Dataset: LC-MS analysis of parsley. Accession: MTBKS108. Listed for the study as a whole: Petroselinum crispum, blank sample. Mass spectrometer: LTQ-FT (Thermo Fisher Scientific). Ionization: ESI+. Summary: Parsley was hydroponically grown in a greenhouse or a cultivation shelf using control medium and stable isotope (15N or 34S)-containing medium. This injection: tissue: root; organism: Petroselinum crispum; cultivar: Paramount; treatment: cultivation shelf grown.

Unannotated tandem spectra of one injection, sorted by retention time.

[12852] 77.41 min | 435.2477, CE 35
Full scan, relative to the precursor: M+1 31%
418.318:124 417.339:75 404.272:999 403.274:793

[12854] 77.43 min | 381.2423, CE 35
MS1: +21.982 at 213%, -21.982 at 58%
364.310:46 363.273:999 362.252:80 335.273:47

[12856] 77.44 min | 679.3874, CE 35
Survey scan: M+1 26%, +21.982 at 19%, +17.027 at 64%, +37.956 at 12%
671.755:86 661.488:999 660.611:780 655.435:171 651.384:178 644.967:91 643.826:265 634.806:102 633.466:235 619.558:126 618.555:86 607.259:123 596.093:89 573.311:102 555.496:124 549.703:164 491.391:159 487.437:88 485.211:306 463.533:141 448.832:144 431.402:90 393.218:169 386.451:116 369.207:91 331.169:86 327.690:162 293.697:93

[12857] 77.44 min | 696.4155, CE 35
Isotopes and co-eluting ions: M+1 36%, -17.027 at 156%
682.208:254 678.317:999 664.509:273 660.439:147 659.746:270 650.424:160 641.255:211 639.652:137 637.516:331 632.851:154 631.514:113 621.438:188 610.522:154 575.352:310 569.169:171 568.492:153 567.567:307 550.837:124 549.384:531 522.893:115 516.615:129 503.421:177 492.559:152 482.205:139 426.339:125 389.467:234 328.352:125 234.038:135

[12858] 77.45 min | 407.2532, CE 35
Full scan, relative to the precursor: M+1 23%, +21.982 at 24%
390.370:104 389.349:81 379.288:999 375.304:54 362.317:544 361.338:117 347.315:140

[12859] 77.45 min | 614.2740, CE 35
604.210:190 597.305:279 596.397:441 595.468:999 584.354:134 581.687:345 569.532:216 568.484:292 567.350:228 557.156:182 554.276:321 553.342:200 549.596:272 539.614:136 538.391:138 531.677:149 509.471:212 484.180:321 482.292:165 478.418:143 470.871:183 418.323:133 400.143:268 395.217:259 294.164:192 251.989:135 243.152:149 222.938:147

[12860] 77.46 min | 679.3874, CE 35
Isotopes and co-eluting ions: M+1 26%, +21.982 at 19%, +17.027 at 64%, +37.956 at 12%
665.380:221 663.379:257 662.427:999 661.437:665 657.865:139 649.859:125 644.771:106 642.455:228 636.579:126 620.548:143 605.335:112 592.417:117 581.475:134 577.368:210 567.147:112 550.529:110 534.194:182 530.201:120 522.332:138 517.424:111 514.334:318 478.425:130 443.415:147 439.381:205 395.120:162 386.278:210 381.326:142 357.314:109

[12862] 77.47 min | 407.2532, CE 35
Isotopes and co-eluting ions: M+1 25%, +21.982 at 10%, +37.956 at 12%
390.220:116 389.267:92 379.344:999 375.340:62 362.349:543 361.353:125 347.323:123

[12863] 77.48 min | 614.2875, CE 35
605.427:179 604.454:205 600.710:120 597.585:155 596.821:373 595.614:999 569.554:179 568.200:297 559.946:137 555.397:138 551.540:171 549.936:122 540.602:122 536.952:204 532.467:115 525.411:270 503.049:135 462.207:471 441.829:123 400.098:126 397.052:213 372.232:149 355.394:114 335.029:163 290.089:135 286.251:158 282.261:123 266.943:253

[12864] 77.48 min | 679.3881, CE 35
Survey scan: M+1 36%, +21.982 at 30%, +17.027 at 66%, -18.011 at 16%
672.334:157 663.905:253 662.505:999 661.853:690 652.043:110 647.403:371 643.428:111 636.567:132 621.312:227 617.630:141 615.705:619 605.461:129 562.798:211 560.435:115 555.445:119 550.510:134 548.598:324 546.642:114 534.515:185 532.727:103 512.541:111 502.716:100 484.759:194 476.447:129 443.389:106 438.390:334 322.906:106 311.097:100

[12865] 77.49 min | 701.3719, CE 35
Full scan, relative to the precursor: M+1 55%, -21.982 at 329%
553.433:132 540.552:69 539.453:999

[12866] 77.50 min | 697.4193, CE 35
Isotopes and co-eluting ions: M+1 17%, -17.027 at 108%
688.490:103 687.279:204 683.089:128 679.548:999 678.665:614 675.313:163 665.912:219 664.838:186 660.437:166 637.185:223 635.711:168 623.552:166 611.686:107 608.745:147 607.338:146 605.183:132 563.339:162 549.493:153 542.188:137 538.933:107 517.858:147 509.258:121 493.389:155 484.494:173 420.379:122 415.190:123 397.431:116 373.182:186

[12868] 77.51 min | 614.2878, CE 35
604.602:220 597.292:129 596.391:999 595.428:992 586.345:239 585.296:179 578.475:231 570.400:124 567.977:385 554.521:211 553.690:163 552.739:128 540.702:164 525.142:193 500.338:263 497.281:220 488.461:165 481.400:141 464.055:133 462.129:212 456.208:154 433.390:126 420.459:121 398.720:170 395.181:136 392.128:127 325.342:128 266.328:166

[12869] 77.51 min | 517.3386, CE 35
507.817:363 500.238:326 499.295:999 485.492:97 483.554:81 481.370:124 479.918:102 475.884:78 473.570:96 472.311:168 471.143:99 459.535:120 455.341:85 443.331:173 435.535:76 406.929:78 400.030:121 387.243:96 381.380:78 371.303:169 359.922:86 323.143:202 291.068:91 283.236:114 271.106:81 253.100:79 181.217:189 176.905:86

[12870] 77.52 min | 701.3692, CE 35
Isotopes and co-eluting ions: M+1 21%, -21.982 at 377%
683.437:43 553.407:74 540.516:118 539.425:999

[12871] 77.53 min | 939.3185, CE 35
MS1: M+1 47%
923.833:176 921.117:281 920.401:999 902.707:211 892.735:152 888.841:163 879.274:255 874.661:144 855.836:147 809.380:231 800.906:433 791.707:244 783.950:147 780.063:124 772.659:236 696.399:131 663.088:177 635.255:182 631.466:141 623.502:487 617.538:145 610.485:123 601.355:163 592.890:145 534.432:180 525.260:254 379.391:119 297.362:154

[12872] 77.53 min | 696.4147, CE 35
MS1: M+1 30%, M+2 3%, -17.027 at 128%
680.942:201 679.576:999 678.426:130 662.853:100 661.414:206 650.357:281 639.536:108 623.488:193 610.805:156 594.883:210 568.585:120 550.521:120 549.451:155 543.811:201 529.303:117 499.413:107 498.521:105 493.179:140 479.652:112 478.294:207 463.999:163 461.292:99 460.191:100 414.884:109 409.356:99 394.316:183 385.267:129 257.098:115

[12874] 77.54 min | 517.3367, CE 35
508.166:155 507.289:85 502.458:96 500.335:87 499.362:999 495.057:120 493.268:124 489.410:126 486.913:158 485.433:259 483.347:282 482.335:102 481.439:89 476.162:163 471.036:208 464.730:152 457.084:114 417.015:101 400.872:86 389.700:129 359.342:244 353.107:166 342.976:96 309.219:107 284.314:93 271.099:217 265.218:102 179.124:154

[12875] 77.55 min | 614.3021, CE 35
605.149:212 597.314:251 596.262:999 595.567:303 589.351:114 582.531:109 576.552:107 570.499:206 567.953:211 554.628:196 553.179:165 540.190:126 533.559:124 500.695:164 498.681:94 497.247:92 477.130:96 465.563:101 464.754:114 440.336:100 407.198:162 406.206:128 400.297:130 389.347:126 372.295:186 341.238:104 328.344:114 323.285:162

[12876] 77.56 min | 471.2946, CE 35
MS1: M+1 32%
463.095:83 461.985:999 454.360:119 453.296:684 435.367:473 433.427:148 430.232:239 417.505:386 410.820:87 406.284:155 397.921:163 397.260:226 395.199:103 393.050:85 343.167:300 325.358:213 315.215:86 308.665:182 307.182:98 283.086:78 269.285:93 235.214:131 218.005:221 217.169:184 201.036:87 175.138:76 161.038:149 146.948:146

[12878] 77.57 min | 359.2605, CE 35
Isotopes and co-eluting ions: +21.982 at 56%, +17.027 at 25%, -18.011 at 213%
350.918:56 350.197:148 342.277:896 341.310:999 331.391:149 324.306:139 323.297:74 314.306:152 313.284:56 300.238:201 299.086:54 278.309:811 276.308:98 269.283:102 256.216:109 219.083:82 197.095:58

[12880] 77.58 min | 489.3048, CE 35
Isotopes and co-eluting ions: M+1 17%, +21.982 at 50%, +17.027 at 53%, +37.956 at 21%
480.437:128 479.697:73 476.539:112 471.377:999 470.550:499 459.775:132 455.228:389 453.363:249 445.414:382 444.514:159 443.028:214 433.260:89 429.474:207 424.410:93 418.505:136 413.131:73 400.676:216 391.434:88 387.276:134 382.910:110 381.368:80 359.199:676 357.308:73 343.122:104 293.250:82 281.225:95 279.804:101 151.183:75

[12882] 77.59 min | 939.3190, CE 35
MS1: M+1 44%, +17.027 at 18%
926.477:337 922.579:949 921.520:999 911.366:464 908.455:550 907.087:453 899.893:358 875.465:514 864.456:523 811.557:890 789.611:374 788.550:490 779.859:840 775.889:423 749.526:563 745.154:295 708.613:514 694.232:317 690.802:290 677.082:388 665.751:374 654.641:390 600.861:285 581.426:352 487.835:527 388.361:297 359.334:374 284.953:277

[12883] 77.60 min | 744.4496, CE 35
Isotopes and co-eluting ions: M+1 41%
727.418:999 726.752:485 717.389:40 683.331:102 677.432:60 641.563:41 621.348:49 615.606:41 533.219:46 501.494:67 499.129:42 434.488:44 339.292:55 308.979:41 269.298:67 251.126:55

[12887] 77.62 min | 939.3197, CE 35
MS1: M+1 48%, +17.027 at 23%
922.836:999 922.229:288 921.534:871 912.029:274 903.295:198 896.419:220 895.601:229 893.602:300 864.699:203 862.359:229 828.204:426 820.474:203 812.709:260 810.743:530 802.407:289 801.343:642 791.771:307 757.017:206 737.251:249 633.844:483 632.938:329 616.020:195 536.967:250 505.886:184 485.762:210 450.376:296 371.231:237 326.193:212

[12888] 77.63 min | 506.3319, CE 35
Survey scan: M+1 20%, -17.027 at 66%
497.723:153 489.027:177 488.293:999 487.595:176 478.287:256 471.340:200 470.069:137 463.285:118 460.564:214 446.531:186 445.278:84 442.946:103 436.854:110 433.043:96 425.207:97 414.758:106 381.740:92 378.442:176 375.411:129 374.290:476 373.001:128 356.229:252 343.937:116 330.164:102 328.284:336 300.343:91 296.207:124 256.164:89

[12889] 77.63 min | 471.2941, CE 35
462.801:60 462.072:459 453.220:603 448.129:76 447.428:84 439.275:56 435.305:343 433.658:109 430.074:287 417.473:235 406.833:102 406.169:130 397.490:150 394.318:70 389.375:69 381.751:59 379.284:64 367.395:59 359.307:75 343.333:120 325.289:74 309.365:999 307.283:64 277.312:57 235.235:161 218.028:133 217.232:160 201.143:60

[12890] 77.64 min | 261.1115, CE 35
243.038:75 205.055:398 192.999:999

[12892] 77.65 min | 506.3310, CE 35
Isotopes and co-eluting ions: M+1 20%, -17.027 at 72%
497.882:191 496.976:421 492.286:107 489.320:457 488.333:999 478.520:318 475.458:270 472.367:118 471.419:418 470.472:109 463.222:149 460.696:122 448.465:240 432.518:161 431.524:115 422.412:159 374.360:597 360.101:131 356.318:166 351.941:117 338.271:129 330.119:158 329.172:108 328.340:295 327.403:165 321.978:116 300.228:199 257.966:117

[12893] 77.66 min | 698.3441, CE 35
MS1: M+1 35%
680.628:65 679.792:78 623.500:127 618.048:48 617.412:51 569.319:667 551.482:999 466.422:63 391.464:60

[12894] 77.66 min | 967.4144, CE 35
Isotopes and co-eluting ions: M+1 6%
952.629:433 950.537:994 949.639:442 948.600:999 937.764:258 923.671:804 905.159:291 875.765:369 845.558:275 834.067:242 819.412:560 793.485:279 787.395:316 775.470:214 767.082:250 757.763:330 724.599:359 723.857:442 707.591:276 695.438:246 672.269:344 659.509:469 626.154:233 620.581:270 618.812:260 533.598:242 500.117:247 351.042:230

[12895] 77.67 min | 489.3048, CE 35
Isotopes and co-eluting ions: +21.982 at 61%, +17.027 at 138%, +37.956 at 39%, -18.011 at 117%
480.518:112 479.823:302 474.339:81 472.351:86 471.169:999 469.907:268 469.028:106 461.144:168 455.533:113 454.775:125 453.110:153 446.245:69 445.399:535 444.277:445 439.121:103 431.437:121 429.415:141 417.029:117 401.069:90 391.308:121 359.319:642 353.250:100 351.270:86 326.930:70 295.108:76 280.192:63 255.310:62 235.244:77

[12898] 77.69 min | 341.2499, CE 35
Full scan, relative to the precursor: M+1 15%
323.262:999 135.089:42

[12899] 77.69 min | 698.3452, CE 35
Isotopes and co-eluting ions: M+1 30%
680.396:107 623.534:105 569.363:803 551.420:999 466.283:65 391.404:123

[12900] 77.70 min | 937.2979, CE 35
919.719:295 918.871:999 909.807:328 891.340:227 874.788:403 872.378:300 865.099:170 857.624:234 856.241:333 841.312:176 840.596:169 827.480:265 817.126:451 807.794:505 776.167:267 773.417:338 757.582:211 742.030:412 734.067:176 723.597:171 679.533:177 656.639:251 646.648:206 611.716:192 509.437:243 503.673:173 439.362:239 379.358:217

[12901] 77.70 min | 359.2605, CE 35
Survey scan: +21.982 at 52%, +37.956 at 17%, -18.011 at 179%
350.201:113 342.268:865 341.332:999 340.281:170 331.331:115 324.353:132 323.307:67 314.291:93 300.266:135 278.312:439 276.241:94 256.319:41 219.072:42

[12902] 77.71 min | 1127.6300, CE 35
1109.551:999 1098.571:120 1095.589:668 1091.492:473 1082.055:193 1067.173:116 1066.079:77 1058.588:257 1042.640:188 1016.466:290 1007.858:101 1007.013:171 976.517:213 965.834:97 896.216:101 887.246:82 835.581:151 820.190:125 796.481:188 779.468:198 692.840:197 688.528:110 683.462:52 670.614:164 560.299:232 530.577:111 514.555:105

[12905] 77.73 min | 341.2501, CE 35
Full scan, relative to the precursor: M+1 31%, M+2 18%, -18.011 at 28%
323.294:999 247.301:50

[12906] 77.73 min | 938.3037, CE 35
920.476:355 919.468:999 908.548:149 900.333:164 896.877:178 893.110:369 885.840:149 882.938:154 857.213:258 818.493:242 817.259:218 799.287:310 785.598:129 775.443:113 771.546:115 767.511:136 753.354:166 744.492:111 717.450:127 698.074:140 681.055:124 661.570:138 593.414:147 518.139:153 464.384:116 460.532:120 435.436:169 300.156:136

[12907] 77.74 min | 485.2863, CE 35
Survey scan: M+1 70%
475.824:444 471.517:93 468.294:194 467.296:999 466.495:337 462.328:254 456.744:101 452.021:83 449.362:174 444.057:125 441.186:97 439.368:380 431.027:109 426.652:187 425.191:93 411.425:79 409.205:205 397.244:130 395.114:133 384.987:104 365.324:97 359.707:179 351.075:137 304.287:94 296.245:94 283.234:92 277.103:119 264.245:103

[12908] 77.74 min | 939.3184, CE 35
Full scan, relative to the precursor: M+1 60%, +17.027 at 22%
923.447:301 922.810:999 906.073:180 901.099:182 879.296:229 866.532:170 848.776:107 817.411:146 811.541:671 810.479:122 808.304:213 793.452:473 789.751:146 786.686:134 774.951:341 766.970:140 709.580:156 700.990:155 667.523:143 659.367:173 649.231:158 632.586:234 597.371:204 590.321:139 563.569:202 546.681:161 537.291:128 270.993:119

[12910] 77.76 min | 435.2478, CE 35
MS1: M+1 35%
417.279:103 403.290:999

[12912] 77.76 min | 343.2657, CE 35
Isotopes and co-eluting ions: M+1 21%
325.329:999

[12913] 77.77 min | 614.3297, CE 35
605.067:162 596.486:913 595.354:999 586.078:220 578.599:155 570.284:302 569.527:332 568.384:119 567.742:141 554.495:191 549.479:114 539.500:287 526.481:125 508.393:133 493.858:116 483.534:139 467.248:314 462.364:175 455.249:110 442.174:158 400.310:154 398.295:128 387.396:159 371.305:135 365.727:172 310.079:143 309.373:122 223.043:119

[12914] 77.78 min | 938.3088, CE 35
920.704:397 919.268:328 876.496:251 873.695:318 867.620:221 861.579:425 856.189:453 830.403:127 818.249:182 817.356:277 799.232:999 790.832:141 789.354:225 781.413:188 770.248:123 755.421:223 737.515:207 687.367:347 661.453:112 658.982:152 649.510:197 639.378:117 633.353:256 605.523:117 589.221:113 488.380:124 431.270:301 408.440:140

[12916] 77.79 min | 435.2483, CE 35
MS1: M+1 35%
417.310:129 403.279:999

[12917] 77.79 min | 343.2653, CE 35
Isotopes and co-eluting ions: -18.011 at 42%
325.266:999 324.276:84

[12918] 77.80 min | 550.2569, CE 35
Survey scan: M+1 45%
532.376:44 475.414:86 421.147:72 403.295:999

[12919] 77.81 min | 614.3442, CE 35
612.163:90 605.059:135 598.094:101 596.543:999 595.401:573 583.963:133 581.789:86 577.707:111 576.648:166 571.226:72 568.005:91 553.507:74 552.246:71 551.392:114 549.445:203 540.790:95 526.739:111 488.251:137 483.490:97 481.421:86 476.155:85 474.406:87 425.298:72 420.367:103 416.151:84 388.202:116 318.267:117 307.368:83

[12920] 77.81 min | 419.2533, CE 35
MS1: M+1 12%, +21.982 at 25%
402.382:543 401.279:999 391.311:48 384.410:195 383.329:270 373.366:65 273.206:72 259.317:45 239.053:163 143.965:70

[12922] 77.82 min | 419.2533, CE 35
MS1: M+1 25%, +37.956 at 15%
402.342:551 401.298:999 390.429:41 384.420:168 383.306:284 374.293:56 373.380:71 359.215:40 273.137:51 259.188:60 239.105:174 143.968:64
